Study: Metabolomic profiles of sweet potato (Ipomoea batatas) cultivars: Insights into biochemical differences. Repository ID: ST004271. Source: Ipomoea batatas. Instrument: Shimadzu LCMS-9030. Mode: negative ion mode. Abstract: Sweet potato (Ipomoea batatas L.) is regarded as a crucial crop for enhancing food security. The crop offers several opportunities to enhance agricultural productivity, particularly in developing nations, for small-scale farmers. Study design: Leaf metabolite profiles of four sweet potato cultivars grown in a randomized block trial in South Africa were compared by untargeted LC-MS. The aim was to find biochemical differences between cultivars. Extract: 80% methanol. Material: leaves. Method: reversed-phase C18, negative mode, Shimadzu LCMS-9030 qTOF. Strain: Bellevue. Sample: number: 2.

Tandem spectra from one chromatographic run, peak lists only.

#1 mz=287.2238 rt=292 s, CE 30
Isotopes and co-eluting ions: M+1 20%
287.2233,100

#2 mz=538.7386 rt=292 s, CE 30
161.0231,69
173.0456,100
433.2835,69

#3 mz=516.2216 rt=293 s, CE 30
135.0453,20
161.0240,22
173.0447,97
179.0354,70
180.0373,84
191.0563,100
192.0606,33
353.0889,19
354.0923,25
389.2518,21

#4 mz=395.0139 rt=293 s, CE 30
165.0185,100
298.0483,30
300.0301,32
300.0496,44
315.0498,46

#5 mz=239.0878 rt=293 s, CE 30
217.8879,100

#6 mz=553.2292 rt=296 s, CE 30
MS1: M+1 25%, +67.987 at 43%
127.0010,100
146.1844,19
198.8658,18

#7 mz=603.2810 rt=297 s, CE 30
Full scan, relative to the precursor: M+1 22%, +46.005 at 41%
161.0236,100
179.0368,21
341.0232,9
603.2846,69

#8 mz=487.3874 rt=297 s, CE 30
161.0444,100

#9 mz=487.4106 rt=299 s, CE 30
101.0246,100

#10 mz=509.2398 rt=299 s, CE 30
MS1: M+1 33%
127.0018,100

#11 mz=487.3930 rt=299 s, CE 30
113.0259,100

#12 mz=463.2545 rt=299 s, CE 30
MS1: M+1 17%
101.0227,43
300.0245,100
301.0372,41

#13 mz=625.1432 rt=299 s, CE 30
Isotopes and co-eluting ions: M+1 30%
300.0275,100
625.1418,76

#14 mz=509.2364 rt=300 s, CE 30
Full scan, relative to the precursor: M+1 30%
127.0004,100

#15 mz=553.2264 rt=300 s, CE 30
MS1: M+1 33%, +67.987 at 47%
127.0009,100
139.0002,19
179.0557,19
467.2355,23

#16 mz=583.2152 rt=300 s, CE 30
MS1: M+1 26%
101.0236,100

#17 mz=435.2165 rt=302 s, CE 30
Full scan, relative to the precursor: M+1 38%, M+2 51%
248.3203,100

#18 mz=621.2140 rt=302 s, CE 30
127.0001,100
161.0249,42
161.0450,49
467.2250,64

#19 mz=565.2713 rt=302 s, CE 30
565.2712,100

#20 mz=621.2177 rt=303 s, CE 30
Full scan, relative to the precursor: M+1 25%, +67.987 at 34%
127.0021,100

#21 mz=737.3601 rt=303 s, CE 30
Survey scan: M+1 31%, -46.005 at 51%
179.0558,18
235.0822,26
293.2110,100
397.1386,74
415.1465,40

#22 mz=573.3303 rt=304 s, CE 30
161.0244,100
375.0682,98

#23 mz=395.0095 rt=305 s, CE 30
253.9386,100

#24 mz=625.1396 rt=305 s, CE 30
300.0278,87
301.0389,50
625.1447,100

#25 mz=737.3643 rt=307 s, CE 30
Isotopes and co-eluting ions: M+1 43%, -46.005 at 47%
105.9106,17
143.0355,23
293.2094,100
397.1390,83
398.4345,19
464.1781,12

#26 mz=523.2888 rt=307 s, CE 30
161.0262,52
431.2453,100
449.2539,58
523.2891,96

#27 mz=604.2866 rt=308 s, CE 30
135.0445,28
161.0240,100
162.0267,39
604.2859,88

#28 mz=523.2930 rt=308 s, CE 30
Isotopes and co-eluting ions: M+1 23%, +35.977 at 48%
161.0240,56
431.2414,100
449.2501,40
523.2930,52

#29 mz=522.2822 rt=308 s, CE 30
161.0237,100
430.2306,98
448.2400,61
522.2781,62

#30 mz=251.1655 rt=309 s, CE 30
251.3714,100

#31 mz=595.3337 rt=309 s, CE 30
595.3381,100

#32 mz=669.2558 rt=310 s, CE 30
201.0157,100

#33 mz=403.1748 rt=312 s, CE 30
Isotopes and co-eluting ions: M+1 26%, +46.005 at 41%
103.9972,43
197.0606,100
297.0830,41

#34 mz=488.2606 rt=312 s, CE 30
181.0284,100

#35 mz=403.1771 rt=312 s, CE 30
229.0868,100
327.1593,90

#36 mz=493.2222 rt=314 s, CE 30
293.1755,100

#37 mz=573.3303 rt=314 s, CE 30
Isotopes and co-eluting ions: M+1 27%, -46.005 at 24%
291.1983,100

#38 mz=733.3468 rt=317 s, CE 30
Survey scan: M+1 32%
689.3552,100

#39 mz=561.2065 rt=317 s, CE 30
133.0301,5
135.0453,8
161.0240,100
179.0363,9
293.1765,24
325.2036,29
493.2174,6

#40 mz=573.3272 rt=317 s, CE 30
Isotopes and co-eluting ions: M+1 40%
291.1965,100

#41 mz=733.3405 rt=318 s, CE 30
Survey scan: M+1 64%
161.0235,38
510.4396,9
689.3550,100

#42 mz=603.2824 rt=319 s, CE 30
161.0242,100
603.2800,90

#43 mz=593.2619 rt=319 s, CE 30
121.0284,13
225.0078,15
593.2632,100

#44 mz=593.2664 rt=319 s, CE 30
121.0280,14
209.0427,14
225.0064,21
593.2654,100

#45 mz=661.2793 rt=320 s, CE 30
152.9964,65
161.0245,76
214.1727,23
593.2656,100

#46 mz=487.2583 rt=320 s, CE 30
353.8963,100

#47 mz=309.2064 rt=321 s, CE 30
141.7067,100

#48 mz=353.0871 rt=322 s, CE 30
191.0553,100

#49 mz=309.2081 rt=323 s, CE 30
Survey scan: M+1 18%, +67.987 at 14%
179.1011,100

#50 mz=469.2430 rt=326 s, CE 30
198.2646,100

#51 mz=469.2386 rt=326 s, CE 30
196.4957,100
290.6753,100

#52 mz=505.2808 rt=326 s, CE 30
145.0304,100

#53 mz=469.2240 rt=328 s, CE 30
161.0219,100

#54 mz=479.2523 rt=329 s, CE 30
161.0237,100
244.2484,11
311.2276,20
447.2421,39

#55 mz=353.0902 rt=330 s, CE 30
191.0554,100

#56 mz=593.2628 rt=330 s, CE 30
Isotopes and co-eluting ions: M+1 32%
225.0055,28
593.2664,100

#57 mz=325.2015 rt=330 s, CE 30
293.1797,100

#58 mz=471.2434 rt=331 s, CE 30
471.2335,100

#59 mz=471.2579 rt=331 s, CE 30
161.0244,100

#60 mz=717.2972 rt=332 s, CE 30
173.0432,100
479.4254,37

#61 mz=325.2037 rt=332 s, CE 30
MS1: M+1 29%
181.1096,100

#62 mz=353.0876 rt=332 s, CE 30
191.0561,100

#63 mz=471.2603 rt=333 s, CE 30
471.2349,100

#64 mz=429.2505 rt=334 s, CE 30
105.2633,75
234.1114,80
397.9399,100

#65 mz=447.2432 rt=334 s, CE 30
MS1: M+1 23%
152.9959,41
161.0244,100
179.0365,33
279.2340,44

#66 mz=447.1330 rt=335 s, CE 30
111.7509,5
161.0240,33
279.2337,16
447.1326,100

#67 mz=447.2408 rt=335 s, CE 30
161.0240,100

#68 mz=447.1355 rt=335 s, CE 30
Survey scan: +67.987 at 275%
149.0006,12
161.0241,16
447.1357,100

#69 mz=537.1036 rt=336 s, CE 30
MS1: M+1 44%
375.0669,100

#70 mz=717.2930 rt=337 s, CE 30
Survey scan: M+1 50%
135.0444,99
335.0850,83
466.4749,39
555.2575,100

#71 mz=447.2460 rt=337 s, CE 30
152.9950,60
216.0621,19
279.2351,100
285.2099,90

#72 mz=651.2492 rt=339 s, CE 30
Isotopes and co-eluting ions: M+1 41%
651.2458,100

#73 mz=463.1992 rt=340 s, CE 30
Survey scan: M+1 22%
177.0401,100
256.9960,66
266.5542,19
463.2028,99

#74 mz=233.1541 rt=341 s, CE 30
233.1514,100

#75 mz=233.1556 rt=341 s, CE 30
233.1534,100

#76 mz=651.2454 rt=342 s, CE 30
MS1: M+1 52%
269.6273,9
591.2239,11
651.2467,100

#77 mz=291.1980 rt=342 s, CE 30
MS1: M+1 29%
127.3026,77
163.0691,100

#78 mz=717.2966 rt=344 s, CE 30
555.2606,100

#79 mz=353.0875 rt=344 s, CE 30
191.0571,100

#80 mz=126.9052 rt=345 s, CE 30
126.9033,100

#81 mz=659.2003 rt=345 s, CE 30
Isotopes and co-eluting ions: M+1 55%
511.1980,100
549.2208,28

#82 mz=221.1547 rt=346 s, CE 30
205.1231,39
221.1561,100

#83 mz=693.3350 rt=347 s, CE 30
203.4973,36
397.1289,100

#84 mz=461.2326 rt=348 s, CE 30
275.2012,100

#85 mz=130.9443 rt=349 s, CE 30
100.9329,100

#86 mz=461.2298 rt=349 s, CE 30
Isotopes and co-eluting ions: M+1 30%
293.2144,100

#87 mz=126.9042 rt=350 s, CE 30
126.9035,100

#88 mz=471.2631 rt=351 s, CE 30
108.5470,100
264.1076,99

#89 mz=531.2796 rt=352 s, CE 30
249.1842,100

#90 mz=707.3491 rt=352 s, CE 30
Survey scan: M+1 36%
263.2039,69
397.1378,100
415.1393,34
515.3927,23

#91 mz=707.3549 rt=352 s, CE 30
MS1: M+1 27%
263.2029,47
397.1353,100
415.1495,49

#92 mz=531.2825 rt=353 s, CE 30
249.1863,100
259.2590,34

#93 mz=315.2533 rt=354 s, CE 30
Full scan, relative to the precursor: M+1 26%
108.9672,100

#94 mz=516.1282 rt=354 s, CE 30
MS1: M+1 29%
173.0437,100
179.0336,68
192.0646,67

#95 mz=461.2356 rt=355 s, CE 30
293.2126,100

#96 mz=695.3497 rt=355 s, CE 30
397.1350,100

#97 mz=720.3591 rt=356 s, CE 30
275.2029,43
397.1339,100
398.1370,56

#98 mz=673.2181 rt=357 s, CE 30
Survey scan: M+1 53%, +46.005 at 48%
673.2170,100

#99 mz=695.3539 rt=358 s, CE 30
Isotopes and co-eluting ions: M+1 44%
251.2012,81
397.1341,100
415.1461,52

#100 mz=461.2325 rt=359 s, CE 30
210.1169,10
293.2116,100
